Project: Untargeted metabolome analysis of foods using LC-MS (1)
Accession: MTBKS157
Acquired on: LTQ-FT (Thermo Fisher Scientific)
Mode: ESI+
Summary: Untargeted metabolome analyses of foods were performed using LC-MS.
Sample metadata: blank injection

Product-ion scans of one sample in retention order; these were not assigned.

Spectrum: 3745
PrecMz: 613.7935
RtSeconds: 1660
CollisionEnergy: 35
x: [596.016]
RelativeIntensity: [1000]

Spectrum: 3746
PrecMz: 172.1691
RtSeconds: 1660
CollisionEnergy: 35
x: [101.904,109.910,116.091,126.169,144.139,150.948,153.959,155.058]
RelativeIntensity: [34,202,35,100,137,91,824,1000]

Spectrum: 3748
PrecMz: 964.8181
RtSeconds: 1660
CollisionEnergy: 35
x: [854.751]
RelativeIntensity: [1000]

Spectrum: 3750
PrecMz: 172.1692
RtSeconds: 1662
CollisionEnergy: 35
x: [59.993,102.025,111.956,112.847,113.984,115.903,125.929,129.863,130.938,141.893,151.052,152.148,154.036,155.028]
RelativeIntensity: [20,53,71,20,19,25,152,94,1000,32,23,19,466,78]

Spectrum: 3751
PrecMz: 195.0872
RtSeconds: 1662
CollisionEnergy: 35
x: [88.889,97.042,132.988,138.022,138.895,151.031,152.964,153.875,163.154,177.106,179.057]
RelativeIntensity: [104,10,119,1000,13,47,11,73,19,162,15]

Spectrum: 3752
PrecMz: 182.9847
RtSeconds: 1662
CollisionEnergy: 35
x: [141.874,165.016]
RelativeIntensity: [1000,24]

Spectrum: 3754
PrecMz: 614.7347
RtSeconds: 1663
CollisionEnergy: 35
x: [322.990,351.366,357.133]
RelativeIntensity: [572,1000,244]

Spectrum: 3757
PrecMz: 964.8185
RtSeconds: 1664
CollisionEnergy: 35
x: [807.830]
RelativeIntensity: [1000]

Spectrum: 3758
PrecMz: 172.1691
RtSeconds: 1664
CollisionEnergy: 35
x: [111.977,130.881,153.966,155.041,157.846]
RelativeIntensity: [46,1000,237,206,25]

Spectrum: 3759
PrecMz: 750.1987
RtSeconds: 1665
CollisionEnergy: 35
x: [471.067,592.194,691.164,703.458,707.689,731.981]
RelativeIntensity: [656,385,501,1000,544,473]

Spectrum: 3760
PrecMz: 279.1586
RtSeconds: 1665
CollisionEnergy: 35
x: [117.145,133.024,149.127,166.858,204.888,217.138,221.089,223.133,233.122,237.992,243.245,250.982,261.116]
RelativeIntensity: [19,12,84,140,1000,16,35,33,87,74,29,30,112]

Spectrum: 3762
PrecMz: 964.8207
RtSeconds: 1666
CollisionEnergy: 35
x: [405.240,633.681,870.479,908.766,951.653]
RelativeIntensity: [1000,584,893,800,404]

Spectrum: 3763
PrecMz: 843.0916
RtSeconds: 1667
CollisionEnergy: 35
x: [268.542,833.585]
RelativeIntensity: [385,1000]

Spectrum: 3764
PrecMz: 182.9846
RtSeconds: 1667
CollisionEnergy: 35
x: [141.923,159.638,164.941]
RelativeIntensity: [1000,17,17]

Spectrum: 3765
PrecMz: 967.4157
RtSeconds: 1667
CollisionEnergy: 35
x: [861.498,927.231,928.396]
RelativeIntensity: [837,1000,405]

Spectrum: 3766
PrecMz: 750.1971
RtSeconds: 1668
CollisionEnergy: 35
x: [481.014,621.382,689.856,695.498,712.501,721.772,731.600,732.867]
RelativeIntensity: [144,499,201,888,649,728,552,1000]

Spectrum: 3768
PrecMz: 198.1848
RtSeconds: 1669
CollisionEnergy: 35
x: [70.971,80.996,82.973,93.062,94.971,96.956,107.070,110.886,113.945,121.087,135.174,156.119,156.874,179.935]
RelativeIntensity: [195,157,1000,175,384,882,392,234,201,202,214,300,572,446]

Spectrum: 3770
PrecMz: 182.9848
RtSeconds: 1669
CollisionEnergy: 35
x: [141.846,159.717,164.936]
RelativeIntensity: [1000,18,29]

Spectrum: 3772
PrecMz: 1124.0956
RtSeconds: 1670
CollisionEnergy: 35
x: [860.015,879.501,891.539,991.594,993.109,1080.286]
RelativeIntensity: [692,471,245,1000,428,648]

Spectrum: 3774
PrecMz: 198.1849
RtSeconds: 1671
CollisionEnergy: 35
x: [66.926,72.106,81.108,82.912,92.928,100.051,107.087,110.996,120.983,124.850,128.045,155.936,156.877,180.060]
RelativeIntensity: [296,234,363,1000,258,546,496,347,751,391,285,231,888,409]

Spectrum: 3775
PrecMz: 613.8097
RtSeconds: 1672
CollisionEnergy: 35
x: [265.166,285.243,454.856,556.436,568.063,585.957,591.835,605.476]
RelativeIntensity: [851,538,396,592,352,1000,726,723]

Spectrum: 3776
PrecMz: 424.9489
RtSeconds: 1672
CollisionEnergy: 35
x: [133.023,148.926,199.127,264.033,267.138,284.264,366.709,367.998,369.455,384.350,393.179,396.893,406.292,407.399]
RelativeIntensity: [306,197,354,584,186,250,381,421,796,222,185,183,351,1000]

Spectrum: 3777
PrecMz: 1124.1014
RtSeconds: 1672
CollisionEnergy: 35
x: [564.981,608.182,667.090,991.465,1105.872]
RelativeIntensity: [813,136,686,710,1000]

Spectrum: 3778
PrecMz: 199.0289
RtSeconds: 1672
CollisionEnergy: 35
x: [68.985,81.007,83.039,93.086,97.077,100.037,107.008,111.024,125.057,128.001,138.979,157.874,162.948,181.083]
RelativeIntensity: [55,59,260,57,146,156,116,330,51,122,55,1000,84,196]

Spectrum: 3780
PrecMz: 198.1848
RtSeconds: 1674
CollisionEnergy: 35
x: [69.049,79.016,86.082,92.953,94.967,97.036,99.944,107.064,111.139,114.029,120.970,125.037,157.022,180.033]
RelativeIntensity: [286,218,153,386,451,1000,192,359,214,446,583,216,497,465]

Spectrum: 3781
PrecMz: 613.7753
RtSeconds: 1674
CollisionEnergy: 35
x: [357.102,432.214,443.309,455.377,503.138,554.005,561.489,595.510]
RelativeIntensity: [1000,952,771,292,553,354,451,816]

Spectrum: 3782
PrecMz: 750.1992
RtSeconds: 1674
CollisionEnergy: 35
x: [418.790,517.836,711.063,713.787,720.884,731.870]
RelativeIntensity: [383,292,1000,649,404,149]

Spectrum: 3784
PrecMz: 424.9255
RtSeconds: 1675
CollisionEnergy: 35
x: [176.837,231.116,265.322,273.171,322.053,378.919,379.789,383.873,407.414]
RelativeIntensity: [242,113,125,198,136,326,781,334,1000]

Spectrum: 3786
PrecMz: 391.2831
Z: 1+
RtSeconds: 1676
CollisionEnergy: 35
x: [148.990,150.081,167.110,167.978,215.231,257.028,260.147,261.274,262.127,280.178,351.242,371.114,374.107,374.868]
RelativeIntensity: [1000,971,540,244,135,159,175,818,43,191,133,162,91,171]

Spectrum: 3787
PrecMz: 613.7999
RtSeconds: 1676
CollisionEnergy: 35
x: [415.362,508.504,534.646,546.597,548.843,593.473,594.967,595.869,604.061,609.170]
RelativeIntensity: [323,93,104,169,236,990,245,74,510,1000]

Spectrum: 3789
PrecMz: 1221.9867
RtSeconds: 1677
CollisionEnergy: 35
x: [399.947,646.290,766.222,777.893,878.392,890.091,930.584,977.797,979.188,990.115,991.502,1070.401,1090.012,1091.115]
RelativeIntensity: [61,50,64,73,124,73,31,41,124,249,203,59,1000,65]

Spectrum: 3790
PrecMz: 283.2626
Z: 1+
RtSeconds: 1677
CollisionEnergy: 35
x: [109.061,121.126,128.979,132.865,135.034,163.208,177.036,194.976,199.000,213.048,241.773,247.118,250.971,265.205]
RelativeIntensity: [68,45,79,98,81,72,100,54,50,106,102,256,63,1000]

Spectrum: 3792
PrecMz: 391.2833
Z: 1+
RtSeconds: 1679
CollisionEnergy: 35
x: [148.923,149.979,167.037,167.978,192.929,199.833,260.241,276.145,279.015,280.080,346.174,365.069,374.059,375.086]
RelativeIntensity: [827,1000,385,116,58,45,132,120,182,913,95,75,187,177]

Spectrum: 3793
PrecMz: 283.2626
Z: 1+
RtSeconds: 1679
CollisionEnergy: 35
x: [133.042,134.920,139.042,177.083,191.062,195.152,199.106,209.130,213.150,237.269,241.104,241.890,247.228,265.231]
RelativeIntensity: [50,65,74,62,49,44,54,60,145,61,130,93,263,1000]

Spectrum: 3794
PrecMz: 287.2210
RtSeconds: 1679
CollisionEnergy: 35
x: [148.930,153.037,175.050,178.882,181.067,223.076,224.983,227.288,241.111,245.066,246.157,251.252,269.090,270.306]
RelativeIntensity: [86,64,152,82,100,100,251,83,100,84,273,72,1000,94]

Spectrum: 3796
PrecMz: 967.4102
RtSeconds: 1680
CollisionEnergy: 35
x: [763.056,890.758]
RelativeIntensity: [990,1000]

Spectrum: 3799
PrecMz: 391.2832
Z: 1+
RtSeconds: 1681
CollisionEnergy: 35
x: [148.965,149.903,166.976,168.045,261.002,262.006,271.167,279.149,280.065,329.245,350.838,356.212,364.849,374.226]
RelativeIntensity: [1000,387,209,472,70,160,125,350,514,132,168,99,90,163]

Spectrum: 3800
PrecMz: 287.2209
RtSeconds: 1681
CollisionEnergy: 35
x: [111.013,124.829,149.089,160.883,188.785,191.142,196.999,214.050,215.213,217.133,224.958,243.023,269.081,270.117]
RelativeIntensity: [130,126,222,341,272,162,130,247,169,155,337,183,1000,458]

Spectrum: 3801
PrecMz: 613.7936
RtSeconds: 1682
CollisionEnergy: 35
x: [337.063,397.402,415.379,457.371,595.781,596.808]
RelativeIntensity: [227,1000,553,758,865,869]

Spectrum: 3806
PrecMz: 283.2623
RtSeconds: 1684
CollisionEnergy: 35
x: [94.966,108.969,111.121,132.913,135.017,149.093,171.015,176.957,183.057,227.153,242.109,247.302,265.170,266.077]
RelativeIntensity: [50,113,112,174,118,63,60,118,50,54,88,373,1000,51]

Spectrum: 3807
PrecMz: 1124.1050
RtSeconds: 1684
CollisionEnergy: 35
x: [480.000,511.575,667.226,880.207,991.849,1088.482,1106.393,1124.113]
RelativeIntensity: [616,205,765,430,509,1000,205,314]

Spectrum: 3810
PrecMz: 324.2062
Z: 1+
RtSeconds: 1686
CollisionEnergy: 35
x: [212.118,268.143]
RelativeIntensity: [31,1000]

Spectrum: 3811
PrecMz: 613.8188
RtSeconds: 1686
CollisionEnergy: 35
x: [193.118,345.917,352.735,455.127,465.216,475.216,577.334,595.726,607.728]
RelativeIntensity: [835,250,859,989,615,449,517,597,1000]

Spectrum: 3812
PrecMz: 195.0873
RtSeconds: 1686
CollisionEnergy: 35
x: [88.900,133.060,135.052,138.011,148.979,151.080,153.837,166.081,177.063]
RelativeIntensity: [70,143,13,1000,17,62,65,17,171]

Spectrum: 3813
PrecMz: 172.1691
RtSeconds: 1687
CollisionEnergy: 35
x: [101.883,124.975,128.143,154.067,155.091]
RelativeIntensity: [305,138,482,1000,197]

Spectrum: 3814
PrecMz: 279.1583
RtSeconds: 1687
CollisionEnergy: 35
x: [81.090,148.945,155.194,167.019,200.894,204.873,221.798,223.196,236.873,243.258,247.116,256.090,260.913,263.029]
RelativeIntensity: [18,176,16,85,21,1000,18,26,50,66,17,19,131,29]

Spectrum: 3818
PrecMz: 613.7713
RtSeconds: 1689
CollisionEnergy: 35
x: [221.141,325.181,358.247,415.311,473.302,484.976,534.638,541.644,567.857,571.877,596.074]
RelativeIntensity: [424,939,352,790,682,1000,328,822,263,368,502]

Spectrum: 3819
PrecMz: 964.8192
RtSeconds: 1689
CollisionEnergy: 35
x: [300.964]
RelativeIntensity: [1000]

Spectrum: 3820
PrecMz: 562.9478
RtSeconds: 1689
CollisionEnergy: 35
x: [323.388,457.139,548.999]
RelativeIntensity: [500,1000,894]

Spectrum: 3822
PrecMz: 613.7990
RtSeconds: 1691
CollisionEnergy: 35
x: [455.299,522.929,558.301,568.659,570.949,595.346,596.387,605.252,612.059]
RelativeIntensity: [433,563,279,582,221,576,1000,840,324]

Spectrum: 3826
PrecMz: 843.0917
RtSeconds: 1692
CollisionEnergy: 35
x: [797.310,806.584,822.762]
RelativeIntensity: [1000,451,217]

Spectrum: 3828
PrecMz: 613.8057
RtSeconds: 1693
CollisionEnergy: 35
x: [286.861,433.227,455.438,533.566,595.222]
RelativeIntensity: [995,146,1000,675,271]

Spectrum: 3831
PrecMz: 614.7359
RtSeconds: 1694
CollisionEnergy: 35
x: [557.420,558.148,567.810,578.032,584.879,605.549]
RelativeIntensity: [767,1000,424,497,335,373]

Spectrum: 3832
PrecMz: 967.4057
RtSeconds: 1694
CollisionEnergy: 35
x: [700.629,932.407,948.466]
RelativeIntensity: [230,924,1000]

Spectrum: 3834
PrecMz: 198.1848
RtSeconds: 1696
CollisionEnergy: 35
x: [68.963,80.972,83.020,92.969,95.004,96.994,99.991,106.983,110.903,113.983,120.991,127.991,157.017,180.108]
RelativeIntensity: [401,333,943,384,425,1000,427,720,295,443,482,288,298,489]

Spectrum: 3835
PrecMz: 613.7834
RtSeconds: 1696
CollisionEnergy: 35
x: [415.357,455.221,499.288,518.044,572.727,590.643,595.222,598.767,605.941]
RelativeIntensity: [416,323,51,128,100,1000,243,745,490]

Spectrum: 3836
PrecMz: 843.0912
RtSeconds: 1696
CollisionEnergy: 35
x: [324.121,454.174,535.791,807.254,825.792]
RelativeIntensity: [514,955,422,1000,559]

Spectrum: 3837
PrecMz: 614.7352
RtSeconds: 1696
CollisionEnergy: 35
x: [418.439,456.178,457.250,469.929,559.643,568.418,586.663,596.584,598.071]
RelativeIntensity: [358,339,1000,614,464,611,468,369,711]

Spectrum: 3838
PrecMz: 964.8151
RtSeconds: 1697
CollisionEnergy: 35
x: [626.822]
RelativeIntensity: [1000]

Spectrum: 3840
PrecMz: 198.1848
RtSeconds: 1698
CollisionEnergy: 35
x: [69.021,81.001,82.999,93.038,94.987,96.903,100.013,107.040,111.043,114.087,120.955,128.118,157.025,180.091]
RelativeIntensity: [532,663,1000,891,397,890,361,808,771,533,520,557,501,499]

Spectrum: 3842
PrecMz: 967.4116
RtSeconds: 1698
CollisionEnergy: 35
x: [916.076,939.112,959.038,959.891]
RelativeIntensity: [619,1000,550,467]

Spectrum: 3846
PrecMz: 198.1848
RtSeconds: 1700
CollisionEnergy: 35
x: [68.912,82.988,93.052,94.933,107.015,110.900,114.079,120.981,125.018,128.103,135.069,156.979,163.095,180.035]
RelativeIntensity: [451,1000,554,427,738,667,484,877,247,266,268,497,295,670]

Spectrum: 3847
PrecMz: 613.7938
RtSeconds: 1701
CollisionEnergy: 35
x: [234.779,270.141,317.110,397.213,415.650,455.405,481.216,506.822,529.148,556.120,557.907,576.960,590.436,595.026]
RelativeIntensity: [294,669,447,853,206,208,402,995,464,321,803,842,1000,204]

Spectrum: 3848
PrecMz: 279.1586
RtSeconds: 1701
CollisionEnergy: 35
x: [81.063,94.907,148.973,166.923,177.217,204.838,221.075,223.009,233.029,237.191,237.801,242.888,251.936,261.033]
RelativeIntensity: [28,30,201,158,28,1000,31,33,98,35,46,53,27,113]

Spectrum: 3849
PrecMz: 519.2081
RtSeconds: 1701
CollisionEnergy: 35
x: [309.136,459.005,476.804,482.956,489.988]
RelativeIntensity: [327,260,477,1000,191]

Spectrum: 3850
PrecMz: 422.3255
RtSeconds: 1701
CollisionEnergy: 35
x: [258.320,304.949,376.076,380.076,380.782,386.882,391.068,404.942,408.118,414.064]
RelativeIntensity: [18,24,102,51,104,41,1000,159,139,214]

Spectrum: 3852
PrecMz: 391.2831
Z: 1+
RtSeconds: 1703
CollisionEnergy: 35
x: [141.108,144.144,149.012,149.971,166.832,168.041,261.105,278.916,279.978,346.102,347.232,351.983,375.270,381.119]
RelativeIntensity: [91,140,1000,597,107,196,139,251,746,69,225,64,57,260]

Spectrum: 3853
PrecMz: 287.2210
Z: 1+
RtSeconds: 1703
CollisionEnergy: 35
x: [123.119,174.875,198.993,201.225,216.996,224.899,228.999,243.166,245.279,246.009,259.212,264.761,269.211,270.281]
RelativeIntensity: [350,160,302,156,291,463,192,240,441,317,286,198,1000,381]

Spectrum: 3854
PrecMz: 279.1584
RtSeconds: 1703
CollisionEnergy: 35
x: [88.860,147.007,149.069,156.946,167.100,194.835,203.141,220.204,237.131,237.957,243.069,251.061,261.009,262.171]
RelativeIntensity: [59,133,1000,116,558,83,405,64,161,157,376,229,195,87]

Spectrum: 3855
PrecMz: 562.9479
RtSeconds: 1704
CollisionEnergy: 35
x: [160.158,365.144,458.987,484.045,499.516,545.066,548.829]
RelativeIntensity: [247,244,214,92,117,1000,384]

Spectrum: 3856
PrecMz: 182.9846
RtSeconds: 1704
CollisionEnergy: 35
x: [141.884,159.736,165.002]
RelativeIntensity: [1000,26,26]

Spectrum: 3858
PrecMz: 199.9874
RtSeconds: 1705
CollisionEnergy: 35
x: [99.042,158.850,182.105]
RelativeIntensity: [10,1000,24]

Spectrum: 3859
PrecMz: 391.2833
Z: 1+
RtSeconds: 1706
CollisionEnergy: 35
x: [145.032,149.000,149.978,167.065,168.117,271.215,278.897,279.938,292.039,347.841,350.861,373.680,375.364,384.150]
RelativeIntensity: [61,1000,231,284,53,68,460,445,29,18,119,34,106,305]

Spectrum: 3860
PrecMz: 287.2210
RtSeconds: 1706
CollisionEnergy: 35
x: [171.148,196.947,197.946,199.121,212.949,220.265,224.960,244.920,246.017,255.155,258.045,259.183,269.174,271.071]
RelativeIntensity: [85,226,114,209,102,79,199,211,874,84,84,449,1000,101]

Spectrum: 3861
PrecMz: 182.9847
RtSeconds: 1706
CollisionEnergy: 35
x: [141.864,164.996]
RelativeIntensity: [1000,27]

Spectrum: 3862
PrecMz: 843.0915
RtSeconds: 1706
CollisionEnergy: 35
x: [439.054,770.926,776.090,806.684,808.727]
RelativeIntensity: [400,450,170,1000,260]

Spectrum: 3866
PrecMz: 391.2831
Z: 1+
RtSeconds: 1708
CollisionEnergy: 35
x: [144.925,149.108,149.891,166.917,261.184,262.247,280.031,315.294,374.869]
RelativeIntensity: [166,1000,797,447,268,125,145,218,81]

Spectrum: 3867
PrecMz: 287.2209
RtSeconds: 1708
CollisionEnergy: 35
x: [111.150,149.142,161.004,163.045,199.055,217.210,223.229,224.986,245.014,245.995,255.148,259.158,263.937,269.280]
RelativeIntensity: [135,86,57,315,261,116,166,338,189,398,58,272,59,1000]

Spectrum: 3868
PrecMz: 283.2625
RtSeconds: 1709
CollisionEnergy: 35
x: [94.940,135.004,149.140,151.103,165.101,177.091,185.097,205.209,223.235,226.981,239.272,242.099,247.208,265.299]
RelativeIntensity: [117,67,118,54,93,132,112,37,53,37,77,108,567,1000]

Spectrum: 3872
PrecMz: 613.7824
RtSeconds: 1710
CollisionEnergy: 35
x: [264.776,278.286,283.257,467.814,493.953,567.655,571.621,579.744,596.012,599.225,602.388]
RelativeIntensity: [187,622,200,312,215,277,181,1000,336,344,723]

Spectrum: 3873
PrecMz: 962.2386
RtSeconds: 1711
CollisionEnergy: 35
x: [825.665]
RelativeIntensity: [1000]

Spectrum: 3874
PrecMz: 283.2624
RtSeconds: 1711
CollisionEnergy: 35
x: [94.986,109.144,111.109,151.130,165.183,177.177,183.188,213.202,240.974,241.930,247.250,262.739,265.260,268.029]
RelativeIntensity: [39,50,54,58,36,109,77,91,141,94,377,45,1000,40]

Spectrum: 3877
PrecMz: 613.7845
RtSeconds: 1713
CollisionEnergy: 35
x: [325.230,393.112,427.283,441.952,456.956,468.159,545.313,560.724,567.284,573.063,579.192,591.141,595.276,597.135]
RelativeIntensity: [154,284,451,427,241,350,393,372,141,333,166,162,1000,464]

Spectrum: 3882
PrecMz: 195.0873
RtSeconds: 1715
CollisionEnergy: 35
x: [89.056,107.143,133.014,137.964,139.156,150.994,154.061,167.000,177.154]
RelativeIntensity: [28,77,145,1000,25,41,110,53,100]

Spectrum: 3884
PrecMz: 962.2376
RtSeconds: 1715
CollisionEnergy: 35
x: [925.589,943.814,945.522,953.615]
RelativeIntensity: [641,249,425,1000]

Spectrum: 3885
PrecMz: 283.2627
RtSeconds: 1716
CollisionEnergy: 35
x: [101.117,132.957,135.019,149.128,163.196,164.915,177.036,213.241,240.062,241.151,242.079,247.128,260.098,265.241]
RelativeIntensity: [50,176,82,83,72,42,129,60,34,190,105,349,42,1000]

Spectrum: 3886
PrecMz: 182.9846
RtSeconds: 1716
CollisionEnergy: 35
x: [141.861,159.832,165.070]
RelativeIntensity: [1000,19,27]

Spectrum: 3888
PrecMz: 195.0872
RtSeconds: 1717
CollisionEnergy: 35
x: [83.889,88.925,133.021,138.018,149.164,151.046,154.016,163.176,175.038,176.950,177.906]
RelativeIntensity: [13,39,160,1000,62,23,40,28,24,45,17]

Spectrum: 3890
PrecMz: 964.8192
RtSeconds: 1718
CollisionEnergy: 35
x: [485.896,534.107,574.068,895.082,910.888,936.679]
RelativeIntensity: [431,368,965,312,1000,328]

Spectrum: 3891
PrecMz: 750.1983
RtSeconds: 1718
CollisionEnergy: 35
x: [228.565,558.635]
RelativeIntensity: [1000,454]

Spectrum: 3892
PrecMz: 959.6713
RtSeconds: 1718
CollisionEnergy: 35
x: [492.822,598.607,879.654,923.439,926.448]
RelativeIntensity: [175,315,249,1000,813]
